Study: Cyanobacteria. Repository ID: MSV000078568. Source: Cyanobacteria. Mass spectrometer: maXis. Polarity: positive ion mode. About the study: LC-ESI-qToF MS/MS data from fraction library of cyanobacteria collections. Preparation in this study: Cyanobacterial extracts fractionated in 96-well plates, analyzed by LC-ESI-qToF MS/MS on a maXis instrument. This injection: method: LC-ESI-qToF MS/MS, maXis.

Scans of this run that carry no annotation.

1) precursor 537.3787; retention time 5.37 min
171.062,86%
184.106,81%
199.090,70%
202.078,68%
214.917,68%
229.108,75%
246.167,81%
262.150,65%
279.208,84%
298.173,91%
313.120,68%
330.134,63%
331.173,61%
334.888,61%
363.806,79%
364.216,79%
413.164,84%
415.124,61%
426.825,61%
438.176,79%
450.199,95%
478.242,84%
479.158,91%
490.850,70%
490.890,72%
494.203,100%
495.214,63%
496.197,42%
499.147,72%
503.437,67%
512.019,63%

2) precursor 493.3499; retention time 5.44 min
90.090,60%
90.978,60%
142.056,60%
155.069,52%
161.045,60%
165.011,60%
200.099,74%
226.960,74%
244.117,58%
259.121,69%
276.918,69%
300.925,60%
304.366,60%
322.903,54%
338.319,69%
340.912,72%
360.175,63%
370.735,57%
372.116,80%
380.909,71%
381.184,78%
383.155,86%
387.848,58%
416.857,58%
419.176,57%
432.107,58%
439.180,57%
442.196,100%
452.965,82%
460.116,57%
461.205,58%
467.306,77%
469.136,62%
490.228,60%
491.820,83%

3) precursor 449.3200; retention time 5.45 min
182.194,46%
186.079,63%
232.967,71%
248.878,41%
257.148,40%
287.717,55%
301.128,49%
337.156,100%
361.271,51%
362.934,51%
366.152,51%
369.969,41%
383.950,60%
418.940,49%
420.187,40%
433.171,52%
437.168,48%
442.200,46%
445.143,51%
446.912,48%

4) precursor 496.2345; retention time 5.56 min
147.065,13%
150.839,13%
158.961,14%
164.917,14%
167.794,16%
171.068,15%
174.003,13%
199.082,13%
208.134,15%
226.948,35%
229.154,13%
256.078,13%
264.897,15%
282.908,13%
284.296,14%
321.012,14%
350.909,13%
356.906,15%
369.163,12%
371.161,29%
386.142,17%
413.942,19%
415.961,16%
422.177,17%
426.900,17%
432.886,15%
436.833,23%
442.164,14%
443.173,14%
451.062,15%
451.904,18%
476.793,18%
481.283,19%
493.315,78%
494.207,100%
494.321,34%

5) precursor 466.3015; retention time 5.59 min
181.117,60%
206.195,65%
207.176,47%
214.065,51%
226.945,51%
231.909,51%
269.101,48%
273.977,54%
298.937,41%
335.158,41%
357.907,54%
365.137,47%
365.175,47%
365.871,53%
369.022,52%
388.241,55%
390.860,59%
404.403,65%
408.157,41%
416.858,47%
419.178,100%
420.190,39%
421.858,45%
424.338,47%
425.182,44%
435.914,53%
436.517,55%
437.191,43%
444.192,40%
446.922,41%
448.269,47%
452.166,56%
457.530,63%
463.256,70%
463.899,49%
464.250,45%

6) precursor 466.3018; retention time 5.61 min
159.004,87%
168.863,71%
178.088,88%
200.951,79%
220.124,100%
220.933,92%
226.951,85%
264.929,67%
282.912,81%
303.791,71%
305.134,79%
311.055,77%
322.905,73%
349.111,71%
362.931,81%
378.094,75%
379.070,67%
380.684,87%
383.157,75%
385.185,94%
387.191,71%
394.417,94%
404.375,87%
406.214,62%
406.799,67%
410.178,85%
417.236,88%
419.182,79%
438.251,100%
442.208,62%
456.293,71%
460.220,77%
463.260,85%
463.796,77%

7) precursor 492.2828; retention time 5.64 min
148.955,40%
155.069,42%
164.064,52%
173.127,49%
216.056,47%
217.929,42%
227.197,39%
242.079,49%
278.219,61%
278.889,42%
282.905,49%
288.920,42%
319.128,42%
363.852,52%
374.077,54%
378.907,48%
383.990,39%
384.181,40%
389.818,48%
392.853,40%
413.278,46%
419.185,100%
427.072,76%
428.183,49%
431.112,48%
434.170,51%
443.188,41%
447.536,68%
449.926,46%
450.335,47%
466.022,58%
472.799,40%
486.136,40%
489.261,49%
489.851,40%
490.688,43%

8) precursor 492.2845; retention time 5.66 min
222.120,87%
289.062,92%
299.033,85%
330.254,95%
336.236,100%
363.135,85%
365.190,93%
382.992,92%
384.071,85%
387.158,87%
443.204,85%
458.986,87%
462.231,98%
483.686,87%

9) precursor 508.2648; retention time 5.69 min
197.980,79%
254.285,66%
278.205,62%
288.927,80%
308.847,79%
358.230,64%
371.161,71%
439.142,79%
442.260,70%
443.311,66%
453.207,64%
465.249,62%
470.289,62%
490.238,100%
498.476,84%
506.268,77%

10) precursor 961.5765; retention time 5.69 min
492.250,100%
493.251,28%
494.246,32%
495.246,14%

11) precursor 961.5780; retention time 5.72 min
492.248,100%
493.252,18%
494.246,34%
495.251,11%

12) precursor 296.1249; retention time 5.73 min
107.973,16%
126.987,14%
128.023,22%
141.998,14%
157.087,18%
158.962,38%
164.070,28%
164.095,28%
173.099,43%
174.018,20%
182.037,100%
183.036,19%
221.107,31%
226.981,25%
230.111,28%
232.094,17%
237.996,14%
239.094,18%
241.027,17%
244.095,24%
248.104,54%
253.882,15%
255.109,36%
255.714,15%
256.110,15%
257.111,43%
258.006,15%
259.111,14%
264.115,28%
265.115,25%
277.107,21%

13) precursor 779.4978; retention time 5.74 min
179.967,3%
235.129,3%
291.188,5%
305.168,3%
310.177,52%
311.117,3%
311.185,5%
312.175,4%
361.230,3%
362.926,4%
386.943,4%
426.825,3%
459.545,3%
465.978,4%
492.156,4%
492.247,100%
492.384,5%
493.254,23%
494.247,19%
494.463,3%
495.245,10%
496.255,4%
497.241,4%
497.517,3%
518.782,3%
606.772,5%
651.826,3%
667.588,4%
668.771,4%
705.759,5%
715.269,3%

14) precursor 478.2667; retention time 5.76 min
171.062,56%
197.027,63%
236.098,60%
241.061,59%
262.850,54%
263.008,50%
286.134,57%
295.195,73%
333.063,61%
353.908,53%
358.328,64%
362.896,67%
394.924,49%
410.895,64%
410.951,51%
412.918,56%
435.067,100%
435.939,84%
444.191,56%
461.758,50%
471.800,60%

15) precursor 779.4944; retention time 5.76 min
81.043,7%
133.981,6%
192.235,6%
243.943,7%
293.222,7%
307.198,9%
310.179,38%
334.877,6%
358.143,6%
409.420,6%
427.286,6%
432.220,6%
460.216,5%
461.279,6%
491.835,6%
492.248,100%
493.250,35%
493.307,6%
494.245,58%
495.241,18%
540.201,6%
580.157,7%
643.184,6%
704.919,8%
712.707,7%
714.977,6%
777.054,6%
777.422,6%

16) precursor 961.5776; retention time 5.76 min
144.004,3%
158.971,4%
226.960,5%
229.784,4%
390.188,4%
492.248,100%
492.351,3%
493.251,32%
493.743,3%
494.250,20%
558.780,5%
578.227,4%
600.813,3%
632.870,4%
730.991,3%
744.286,4%
842.147,6%
891.531,5%
914.979,4%
919.228,4%
959.416,4%
959.956,11%

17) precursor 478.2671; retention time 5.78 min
261.060,79%
282.912,58%
288.096,51%
289.080,61%
298.920,51%
311.932,73%
335.344,54%
339.357,65%
354.860,51%
363.966,52%
364.449,58%
370.870,63%
372.877,56%
373.277,68%
378.860,63%
396.157,66%
399.249,51%
405.147,55%
418.867,54%
422.860,61%
428.015,54%
439.824,52%
444.187,51%
445.274,51%
447.283,51%
447.515,55%
447.923,58%
453.885,66%
457.167,44%
459.251,52%
475.320,42%
476.211,100%
476.294,55%

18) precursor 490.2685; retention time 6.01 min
135.045,48%
162.031,66%
239.238,58%
288.146,57%
288.927,91%
298.011,78%
301.929,57%
325.766,51%
342.291,55%
365.149,82%
373.045,62%
376.917,69%
384.157,64%
393.160,52%
400.895,58%
401.168,88%
404.341,52%
406.176,86%
407.175,57%
415.874,61%
419.176,95%
422.861,62%
424.175,96%
424.906,55%
426.224,51%
429.843,70%
436.785,58%
442.187,100%
444.180,52%
457.039,51%
460.248,56%

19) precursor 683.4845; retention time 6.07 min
47.979,52%
156.076,90%
231.003,51%
270.973,69%
274.889,52%
296.745,53%
438.146,49%
479.227,63%
490.233,100%
519.107,52%
540.297,53%
544.844,56%
553.943,49%
556.959,59%
574.957,63%
594.822,58%
595.773,72%
635.840,49%
637.055,53%
638.165,61%
640.701,69%
648.339,58%
662.819,51%
681.146,58%

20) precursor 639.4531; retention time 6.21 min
144.927,84%
147.995,84%
155.071,100%
201.077,75%
226.953,72%
234.991,65%
248.203,86%
282.901,67%
287.147,67%
288.883,77%
371.149,81%
373.995,86%
387.824,84%
418.845,67%
418.890,67%
430.912,68%
455.709,68%
513.271,79%
515.139,63%
523.278,67%
553.305,72%
554.468,65%
591.120,68%
591.812,79%
614.781,75%

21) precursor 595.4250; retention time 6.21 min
90.976,84%
171.064,75%
200.099,91%
237.085,84%
335.160,75%
437.214,71%
455.874,65%
460.867,76%
496.784,65%
509.276,69%
514.168,100%
516.757,80%
517.481,65%
545.773,76%

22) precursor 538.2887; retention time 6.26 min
135.058,44%
158.965,59%
163.074,43%
175.030,62%
214.913,57%
218.087,59%
256.080,43%
260.121,49%
278.005,52%
339.029,48%
356.953,44%
365.903,62%
375.246,45%
424.873,54%
425.148,60%
425.325,49%
440.427,78%
450.908,45%
451.474,47%
452.062,47%
468.532,56%
472.832,43%
473.672,49%
475.085,43%
479.864,51%
485.827,51%
494.900,45%
498.490,44%
507.497,100%
508.507,47%
509.998,60%
520.404,48%
529.253,51%
529.779,43%
534.848,65%
536.380,47%

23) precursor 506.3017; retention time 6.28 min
114.097,57%
119.050,55%
132.987,63%
198.921,64%
230.272,63%
243.125,52%
274.272,53%
280.096,56%
288.926,53%
306.915,81%
340.930,73%
357.160,73%
401.947,73%
402.274,64%
405.947,56%
406.841,68%
421.221,100%
424.246,61%
427.280,64%
431.928,53%
439.136,57%
442.485,65%
445.940,61%
449.793,56%
451.517,75%
456.533,59%
457.013,64%
460.233,57%
462.145,56%
467.155,52%
469.308,77%
472.149,61%
473.520,67%
486.355,67%
503.303,95%
504.235,57%

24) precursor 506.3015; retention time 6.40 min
188.914,51%
190.174,57%
199.877,49%
237.128,51%
259.031,55%
288.928,67%
291.150,49%
291.870,51%
314.947,53%
319.398,49%
362.918,57%
366.064,55%
369.085,49%
369.296,64%
371.159,76%
382.178,60%
397.167,76%
398.902,55%
416.840,81%
421.244,59%
424.177,100%
434.256,61%
439.147,60%
439.355,55%
440.140,68%
456.219,69%
457.235,56%
459.122,52%
460.252,49%
476.787,51%
493.905,56%
499.219,57%
503.544,49%

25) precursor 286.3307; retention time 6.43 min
51.015,37%
107.084,37%
113.097,24%
120.009,38%
127.120,27%
138.037,35%
174.094,28%
204.887,30%
206.932,28%
214.922,34%
220.942,43%
226.911,37%
233.232,38%
243.228,28%
247.248,31%
264.106,30%
268.819,28%
271.885,34%
284.167,52%
284.255,24%
284.294,100%
284.332,29%

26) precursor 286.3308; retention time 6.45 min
103.072,24%
107.961,30%
115.982,33%
147.117,26%
159.094,23%
190.113,30%
195.048,25%
203.991,24%
207.195,26%
218.917,25%
220.933,37%
234.022,28%
255.040,36%
257.723,21%
268.294,44%
277.024,35%
284.293,60%
284.331,100%

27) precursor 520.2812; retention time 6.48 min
135.054,46%
223.064,34%
264.132,40%
308.811,39%
310.863,39%
322.160,39%
353.073,56%
361.210,43%
382.205,38%
386.856,35%
388.855,39%
390.072,45%
419.196,36%
426.824,40%
427.828,34%
429.010,49%
430.912,33%
440.173,35%
443.326,44%
450.232,53%
453.158,50%
453.195,51%
454.165,37%
454.838,47%
458.695,35%
462.209,36%
472.837,36%
475.215,38%
482.465,50%
484.049,39%
488.331,47%
495.117,40%
499.157,36%
507.485,43%
514.570,41%
517.374,100%

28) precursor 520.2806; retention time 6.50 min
147.045,35%
158.966,39%
226.947,73%
235.165,39%
268.960,39%
277.144,40%
279.188,39%
304.925,42%
327.198,33%
371.264,47%
373.891,33%
386.888,33%
390.883,54%
393.871,33%
402.172,36%
407.111,43%
419.183,28%
428.842,32%
432.219,37%
434.846,36%
435.232,39%
444.530,48%
446.386,38%
448.891,32%
453.173,29%
456.198,39%
466.060,38%
473.846,37%
484.045,39%
494.158,37%
509.963,32%
516.993,36%
517.372,100%
518.272,48%
518.375,47%

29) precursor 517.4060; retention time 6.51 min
100.026,65%
185.034,75%
212.090,67%
244.014,70%
259.082,68%
280.153,100%
302.888,71%
311.145,59%
321.821,57%
347.038,71%
348.723,60%
355.121,65%
382.143,56%
390.214,60%
421.264,83%
431.152,56%
432.223,57%
441.117,76%
447.855,79%
452.165,59%
466.159,64%
466.245,73%
491.732,75%
500.864,57%
507.930,59%

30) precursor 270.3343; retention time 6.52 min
107.866,56%
111.112,61%
111.129,94%
132.990,64%
134.913,67%
166.053,61%
180.180,64%
195.140,59%
198.002,59%
198.936,61%
202.199,69%
202.986,66%
214.098,63%
242.912,56%
244.935,100%
247.117,70%
251.198,61%
253.216,67%
258.100,59%
268.213,86%
